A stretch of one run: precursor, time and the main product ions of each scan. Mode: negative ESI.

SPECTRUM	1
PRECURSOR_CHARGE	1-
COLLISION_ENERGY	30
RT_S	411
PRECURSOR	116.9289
116.929  100% / 99.926  2%
//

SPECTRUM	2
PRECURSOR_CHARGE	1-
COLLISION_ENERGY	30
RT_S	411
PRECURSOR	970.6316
116.929  100% / 117.929  4%
//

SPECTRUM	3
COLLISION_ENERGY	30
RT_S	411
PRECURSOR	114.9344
114.934  100% / 97.931  3% / 71.014  1% / 71.050  1%
//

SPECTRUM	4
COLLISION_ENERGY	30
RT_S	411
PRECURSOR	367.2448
231.068  100% / 283.102  92% / 349.277  91% / 298.124  89%
119.067  66% / 158.169  62% / 94.094  61% / 105.020  60%
//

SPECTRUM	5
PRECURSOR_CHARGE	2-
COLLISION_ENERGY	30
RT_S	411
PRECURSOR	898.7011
673.635  100% / 900.736  55% / 691.646  53% / 674.639  52%
853.698  36% / 854.701  32% / 692.648  26% / 672.630  25%
437.420  10% / 690.643  10% / 901.742  10% / 750.460  9%
675.139  8% / 179.057  8% / 278.250  8% / 411.391  6%
436.416  6% / 695.153  6%
//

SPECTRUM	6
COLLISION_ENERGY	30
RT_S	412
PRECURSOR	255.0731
87.932  100%
//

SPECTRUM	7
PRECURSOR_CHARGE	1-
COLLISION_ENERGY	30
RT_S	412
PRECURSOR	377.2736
99.323  100% / 134.991  98% / 166.486  89% / 195.833  88%
//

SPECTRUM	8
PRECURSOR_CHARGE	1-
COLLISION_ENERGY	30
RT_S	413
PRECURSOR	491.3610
433.264  100% / 434.266  12%
//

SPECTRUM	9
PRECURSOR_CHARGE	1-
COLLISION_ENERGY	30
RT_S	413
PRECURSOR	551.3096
551.310  100% / 493.231  12% / 494.232  2% / 511.244  1%
393.195  1% / 419.268  1% / 493.140  1%
//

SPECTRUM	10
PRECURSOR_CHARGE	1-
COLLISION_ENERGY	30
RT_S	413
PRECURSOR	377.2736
295.099  100% / 310.121  54% / 52.968  31% / 283.266  28%
339.383  26% / 116.039  25% / 170.880  23% / 146.997  22%
74.023  22%
//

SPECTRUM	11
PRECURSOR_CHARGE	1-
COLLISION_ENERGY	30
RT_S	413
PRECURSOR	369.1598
323.331  100% / 168.990  59% / 323.155  47% / 242.184  14%
//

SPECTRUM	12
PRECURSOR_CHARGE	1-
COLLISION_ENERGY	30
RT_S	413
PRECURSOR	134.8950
134.895  100% / 134.868  5% / 134.048  1% / 134.921  1%
134.938  1%
//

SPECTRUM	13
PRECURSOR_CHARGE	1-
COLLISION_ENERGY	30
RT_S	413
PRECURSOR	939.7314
116.929  100% / 299.201  37% / 542.199  19% / 241.219  18%
822.083  17% / 547.295  17% / 270.220  16%
//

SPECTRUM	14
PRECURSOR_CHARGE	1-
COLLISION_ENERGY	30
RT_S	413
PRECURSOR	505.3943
505.395  100% / 96.960  8% / 459.335  1% / 168.803  1%
//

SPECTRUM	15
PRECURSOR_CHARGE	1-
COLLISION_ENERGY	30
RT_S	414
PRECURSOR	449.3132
271.033  100% / 269.035  34% / 159.085  29% / 391.219  28%
270.036  17% / 389.308  15% / 387.331  13% / 414.188  11%
403.308  8% / 116.072  8% / 234.080  7% / 223.030  7%
91.022  6%
//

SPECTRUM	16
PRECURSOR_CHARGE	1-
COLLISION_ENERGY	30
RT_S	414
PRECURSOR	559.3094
391.235  100% / 227.202  32% / 423.184  13% / 409.203  11%
392.239  10% / 96.960  8% / 449.235  5% / 445.240  5%
515.324  5% / 116.929  4% / 175.041  4% / 227.166  4%
225.184  4% / 376.729  3% / 61.988  3%
//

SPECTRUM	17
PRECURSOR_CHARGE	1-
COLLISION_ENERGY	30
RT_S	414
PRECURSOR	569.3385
391.235  100% / 392.237  11% / 523.333  5% / 505.323  3%
//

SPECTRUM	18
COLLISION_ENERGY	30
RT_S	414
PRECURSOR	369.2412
323.335  100% / 323.155  65% / 168.990  62%
//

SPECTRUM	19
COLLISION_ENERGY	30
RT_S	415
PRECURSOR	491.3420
433.264  100% / 434.267  13%
//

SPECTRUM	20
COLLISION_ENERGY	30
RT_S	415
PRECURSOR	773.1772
281.249  100% / 116.929  23% / 283.265  17% / 196.895  11%
267.234  11% / 282.252  9% / 641.002  8% / 309.282  7%
178.885  6% / 241.218  5% / 152.997  5% / 295.266  3%
168.044  3% / 117.929  3% / 279.234  2%
//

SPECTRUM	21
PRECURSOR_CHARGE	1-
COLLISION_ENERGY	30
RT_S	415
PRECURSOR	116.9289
116.929  100% / 99.926  2%
//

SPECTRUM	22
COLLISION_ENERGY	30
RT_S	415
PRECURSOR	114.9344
114.934  100% / 97.932  3% / 71.014  1%
//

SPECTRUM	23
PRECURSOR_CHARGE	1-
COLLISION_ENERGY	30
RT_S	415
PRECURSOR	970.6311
116.929  100% / 117.929  4%
//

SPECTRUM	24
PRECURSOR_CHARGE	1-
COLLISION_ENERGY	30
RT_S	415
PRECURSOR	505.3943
96.960  100% / 461.100  75% / 98.956  19% / 462.099  16%
182.063  8% / 380.343  8%
//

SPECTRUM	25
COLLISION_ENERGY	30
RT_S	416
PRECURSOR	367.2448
349.172  100% / 298.121  68% / 231.068  46% / 239.261  31%
323.294  30% / 68.070  28% / 268.169  27%
//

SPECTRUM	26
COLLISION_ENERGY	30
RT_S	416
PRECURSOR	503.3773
503.379  100% / 55.932  4% / 96.960  2%
//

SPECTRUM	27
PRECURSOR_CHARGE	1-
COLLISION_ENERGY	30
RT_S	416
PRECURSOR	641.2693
116.929  100% / 463.274  70% / 505.321  60% / 506.325  9%
508.321  7% / 464.278  7% / 471.209  7% / 470.214  5%
369.299  5% / 117.930  5% / 472.221  4% / 594.542  4%
507.329  4% / 584.288  3% / 145.042  3% / 94.017  3%
101.002  3%
//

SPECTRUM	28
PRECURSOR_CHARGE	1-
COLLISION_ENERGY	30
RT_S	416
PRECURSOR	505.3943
96.960  100% / 461.099  62% / 462.099  21% / 98.956  20%
439.214  7% / 98.964  6% / 282.998  5% / 149.150  4%
171.877  3%
//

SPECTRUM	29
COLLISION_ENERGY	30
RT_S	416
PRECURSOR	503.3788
503.379  100% / 55.932  4% / 96.960  2%
//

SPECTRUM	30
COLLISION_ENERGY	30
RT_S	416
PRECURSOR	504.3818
504.383  100% / 96.960  20% / 55.932  5% / 56.044  4%
401.440  1%
//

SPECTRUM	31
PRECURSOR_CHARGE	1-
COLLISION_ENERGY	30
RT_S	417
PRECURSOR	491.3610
433.265  100% / 434.267  13% / 235.102  2%
//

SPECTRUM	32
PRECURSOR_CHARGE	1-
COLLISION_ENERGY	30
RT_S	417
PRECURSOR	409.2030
391.236  100% / 409.197  53% / 392.238  11% / 273.077  10%
312.139  3% / 284.143  2%
//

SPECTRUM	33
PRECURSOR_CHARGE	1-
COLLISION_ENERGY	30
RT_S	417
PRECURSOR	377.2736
132.067  100% / 68.839  96% / 80.221  91% / 136.349  87%
81.129  83%
//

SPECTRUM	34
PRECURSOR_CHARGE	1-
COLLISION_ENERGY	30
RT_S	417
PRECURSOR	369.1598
323.333  100% / 168.990  79% / 323.156  43% / 186.134  28%
279.271  27%
//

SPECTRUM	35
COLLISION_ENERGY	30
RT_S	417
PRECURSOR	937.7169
116.929  100% / 279.233  70% / 541.209  55% / 526.188  38%
540.204  21% / 100.934  18% / 613.231  17% / 749.466  17%
627.253  16% / 241.217  15% / 542.214  15% / 200.068  14%
488.664  13% / 884.150  12% / 497.078  12%
//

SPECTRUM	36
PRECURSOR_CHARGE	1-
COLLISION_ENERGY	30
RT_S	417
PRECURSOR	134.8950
134.895  100% / 134.868  4% / 134.048  1%
//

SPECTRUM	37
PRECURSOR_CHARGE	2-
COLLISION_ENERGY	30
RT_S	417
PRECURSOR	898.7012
673.634  100% / 900.738  73% / 674.638  55% / 691.645  51%
853.696  36% / 854.703  34% / 672.632  28% / 692.646  28%
901.743  13% / 690.643  12% / 750.462  10% / 179.057  10%
437.421  9% / 436.417  9% / 412.388  7% / 768.474  7%
161.046  6% / 575.109  6%
//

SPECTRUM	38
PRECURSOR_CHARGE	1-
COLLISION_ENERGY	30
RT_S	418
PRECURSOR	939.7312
116.929  100% / 279.234  20% / 543.208  17% / 528.186  14%
542.205  14% / 281.248  12% / 255.234  12% / 241.218  12%
117.930  11% / 614.207  10% / 921.492  9% / 770.196  8%
541.197  8% / 150.145  7% / 241.007  7% / 221.154  7%
527.188  6% / 280.238  6%
//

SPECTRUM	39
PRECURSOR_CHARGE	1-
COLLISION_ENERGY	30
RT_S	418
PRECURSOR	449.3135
271.033  100% / 269.036  64% / 387.330  43% / 155.860  39%
233.827  36%
//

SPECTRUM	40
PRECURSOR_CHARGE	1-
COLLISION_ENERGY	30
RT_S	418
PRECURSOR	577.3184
577.318  100% / 273.078  74% / 274.084  11% / 245.082  6%
559.307  6% / 255.233  3% / 409.200  3% / 441.193  3%
445.088  3% / 338.117  3% / 413.201  2% / 273.115  2%
273.039  2%
//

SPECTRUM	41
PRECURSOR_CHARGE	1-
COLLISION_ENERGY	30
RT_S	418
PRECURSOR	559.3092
391.234  100% / 227.203  41% / 63.069  19% / 145.073  18%
293.871  17% / 197.812  15% / 482.431  15%
//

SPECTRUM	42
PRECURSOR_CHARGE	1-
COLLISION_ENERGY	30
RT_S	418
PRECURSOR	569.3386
391.235  100% / 392.237  11% / 523.332  4% / 505.322  3%
//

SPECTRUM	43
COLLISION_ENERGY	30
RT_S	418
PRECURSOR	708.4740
708.475  100% / 241.217  1% / 541.254  1% / 255.233  1%
583.300  1% / 279.233  1% / 388.971  1% / 512.164  1%
116.929  1% / 96.960  1% / 253.218  1% / 390.967  1%
389.968  1%
//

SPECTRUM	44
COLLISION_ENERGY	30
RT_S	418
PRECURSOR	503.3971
96.961  100% / 55.932  91% / 262.326  69% / 270.120  66%
299.734  61%
//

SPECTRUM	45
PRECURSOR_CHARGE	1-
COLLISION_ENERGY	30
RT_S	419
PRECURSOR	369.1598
323.333  100% / 324.339  30% / 246.172  21%
//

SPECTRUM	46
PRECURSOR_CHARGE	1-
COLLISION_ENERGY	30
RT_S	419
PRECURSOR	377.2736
283.265  100% / 295.099  99% / 310.125  90% / 83.946  68%
//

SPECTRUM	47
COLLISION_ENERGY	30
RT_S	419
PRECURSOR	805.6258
627.523  100% / 281.249  41% / 282.253  21% / 255.234  20%
628.526  16% / 256.237  7% / 759.622  4% / 283.264  4%
741.611  2%
//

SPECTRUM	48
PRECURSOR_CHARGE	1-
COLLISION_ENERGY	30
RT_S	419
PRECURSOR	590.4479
590.448  100% / 350.237  1%
//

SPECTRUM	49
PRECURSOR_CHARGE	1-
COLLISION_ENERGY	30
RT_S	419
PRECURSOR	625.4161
625.417  100% / 517.294  1%
//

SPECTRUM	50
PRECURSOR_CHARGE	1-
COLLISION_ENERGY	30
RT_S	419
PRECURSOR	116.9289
116.929  100% / 99.926  2%
//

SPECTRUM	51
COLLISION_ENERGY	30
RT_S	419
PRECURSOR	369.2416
323.334  100% / 168.990  93% / 323.156  50% / 130.089  34%
217.880  28%
//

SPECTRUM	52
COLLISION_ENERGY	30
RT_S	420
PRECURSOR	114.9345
114.935  100% / 97.932  2%
//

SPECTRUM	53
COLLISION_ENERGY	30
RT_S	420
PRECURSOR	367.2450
67.081  100% / 158.987  88%
//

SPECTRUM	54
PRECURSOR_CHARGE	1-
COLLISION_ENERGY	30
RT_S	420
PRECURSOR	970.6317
116.929  100% / 117.929  4%
//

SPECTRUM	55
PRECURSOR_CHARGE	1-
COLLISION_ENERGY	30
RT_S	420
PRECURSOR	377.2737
310.125  100% / 295.098  60% / 79.375  58% / 185.514  58%
197.335  57% / 95.705  50% / 51.790  48%
//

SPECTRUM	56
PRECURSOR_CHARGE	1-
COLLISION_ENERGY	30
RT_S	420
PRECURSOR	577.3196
577.320  100% / 273.078  55% / 274.085  10% / 245.083  6%
559.311  6% / 441.196  5% / 445.091  4% / 255.234  2%
404.327  2% / 309.310  2% / 152.996  2% / 409.206  2%
300.034  2% / 104.984  2% / 143.147  2%
//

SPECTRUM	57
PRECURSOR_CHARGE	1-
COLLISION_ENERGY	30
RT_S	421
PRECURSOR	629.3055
583.299  100% / 461.099  53% / 584.300  22% / 462.098  10%
557.403  10% / 297.245  8% / 381.208  6% / 575.184  6%
582.550  5% / 425.199  4% / 409.205  3% / 583.177  3%
397.205  3% / 461.016  3%
//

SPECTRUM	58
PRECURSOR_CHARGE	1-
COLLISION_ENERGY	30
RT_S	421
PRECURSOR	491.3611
433.265  100% / 434.266  13% / 287.057  3%
//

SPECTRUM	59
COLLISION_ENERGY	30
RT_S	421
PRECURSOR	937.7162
116.929  100% / 541.210  48% / 279.233  47% / 526.187  34%
540.201  18% / 241.218  15% / 100.934  13% / 269.250  13%
613.233  11% / 280.236  11% / 542.213  11% / 612.220  10%
627.259  10% / 749.456  10% / 255.233  10% / 767.472  7%
281.249  7% / 527.191  7%
//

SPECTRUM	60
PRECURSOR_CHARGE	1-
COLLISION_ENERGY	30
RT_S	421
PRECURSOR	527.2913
391.235  100% / 392.237  18% / 116.929  15% / 481.289  7%
393.238  6% / 463.276  4% / 394.237  4% / 465.259  4%
391.170  3% / 391.302  2%
//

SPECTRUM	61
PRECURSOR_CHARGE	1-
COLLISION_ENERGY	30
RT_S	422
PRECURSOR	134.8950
134.895  100% / 134.868  5% / 134.939  1% / 134.048  1%
//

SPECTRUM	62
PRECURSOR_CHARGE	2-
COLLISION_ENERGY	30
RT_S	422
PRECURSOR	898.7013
673.635  100% / 900.739  73% / 674.638  57% / 691.645  50%
853.697  35% / 854.699  32% / 672.633  27% / 692.652  27%
901.744  19% / 437.418  13% / 750.453  13% / 690.644  12%
179.057  11% / 768.473  8% / 436.416  7% / 278.251  7%
412.387  6% / 675.140  6%
//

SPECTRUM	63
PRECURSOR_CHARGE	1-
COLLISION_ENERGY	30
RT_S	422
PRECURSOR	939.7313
116.929  100% / 543.208  19% / 528.186  16% / 279.234  12%
542.210  11% / 117.929  11% / 615.233  9% / 99.926  9%
152.997  8% / 281.250  8% / 158.128  7% / 280.236  7%
258.049  6% / 849.631  6% / 253.215  6% / 301.845  6%
137.159  5%
//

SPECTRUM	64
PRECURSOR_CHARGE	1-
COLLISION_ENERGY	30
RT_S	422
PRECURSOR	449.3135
271.033  100% / 225.009  99% / 391.218  79% / 227.006  67%
226.009  39% / 269.034  33% / 64.929  28%
//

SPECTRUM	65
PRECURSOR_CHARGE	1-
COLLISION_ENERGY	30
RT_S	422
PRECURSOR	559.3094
559.307  100% / 391.236  77% / 227.202  25% / 423.183  9%
523.337  9% / 407.187  9% / 392.236  6% / 116.929  6%
80.965  5% / 271.064  5% / 96.961  5% / 255.234  4%
449.237  3% / 490.241  3% / 409.209  3% / 61.988  3%
290.121  3% / 148.970  2%
//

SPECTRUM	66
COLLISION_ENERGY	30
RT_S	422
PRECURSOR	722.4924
722.490  100% / 279.234  13% / 255.233  4% / 277.219  3%
116.929  2% / 152.996  2% / 280.237  1% / 269.250  1%
256.236  1% / 704.242  1% / 241.219  1% / 677.470  1%
96.961  1%
//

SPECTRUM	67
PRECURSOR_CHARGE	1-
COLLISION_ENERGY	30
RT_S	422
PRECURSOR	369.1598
323.332  100% / 193.124  37% / 163.113  32% / 73.972  30%
//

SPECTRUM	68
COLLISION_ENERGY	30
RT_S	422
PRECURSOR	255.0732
207.941  100% / 250.024  93%
//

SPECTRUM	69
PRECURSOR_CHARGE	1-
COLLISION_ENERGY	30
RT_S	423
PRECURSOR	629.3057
584.301  100% / 462.100  42% / 461.100  33% / 585.300  30%
96.960  28% / 70.055  19% / 463.098  16% / 297.244  11%
576.186  5% / 298.249  5% / 583.298  4% / 584.420  4%
575.186  4% / 558.406  3% / 570.424  3% / 577.179  3%
362.237  3% / 317.217  3%
//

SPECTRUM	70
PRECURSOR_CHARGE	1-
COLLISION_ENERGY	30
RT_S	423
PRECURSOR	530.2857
512.169  100% / 244.832  73% / 514.407  61% / 259.820  44%
393.238  43% / 260.827  34% / 513.171  28% / 515.405  27%
300.297  19% / 60.008  18%
//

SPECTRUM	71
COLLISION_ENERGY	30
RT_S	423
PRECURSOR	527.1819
391.236  100% / 116.929  13% / 392.238  12% / 394.235  8%
481.287  6% / 465.257  5% / 393.238  5% / 463.273  4%
391.302  3% / 391.170  2%
//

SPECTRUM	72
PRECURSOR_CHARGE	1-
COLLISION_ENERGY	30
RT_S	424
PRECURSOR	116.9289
116.929  100% / 99.926  2%
//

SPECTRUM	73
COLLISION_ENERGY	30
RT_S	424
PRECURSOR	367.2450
130.088  100% / 231.067  96% / 349.279  58% / 77.902  46%
157.122  40%
//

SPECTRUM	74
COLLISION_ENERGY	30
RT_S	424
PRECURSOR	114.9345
114.935  100% / 97.932  3%
//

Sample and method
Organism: Chryseobacterium timonianum
Acquired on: Thermo Orbitrap Exploris 120
Preparation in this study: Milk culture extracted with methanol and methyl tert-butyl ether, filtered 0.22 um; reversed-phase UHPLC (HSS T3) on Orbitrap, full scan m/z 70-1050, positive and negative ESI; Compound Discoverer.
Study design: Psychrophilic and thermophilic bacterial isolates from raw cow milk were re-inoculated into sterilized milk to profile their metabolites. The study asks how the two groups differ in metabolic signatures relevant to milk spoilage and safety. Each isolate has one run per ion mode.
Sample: method: negative ion mode; treatment: psychrophilic isolate inoculated, 6.5 C for 10 days; strain: isolate C5; material: sterilized milk culture; group: psychrophile
Title: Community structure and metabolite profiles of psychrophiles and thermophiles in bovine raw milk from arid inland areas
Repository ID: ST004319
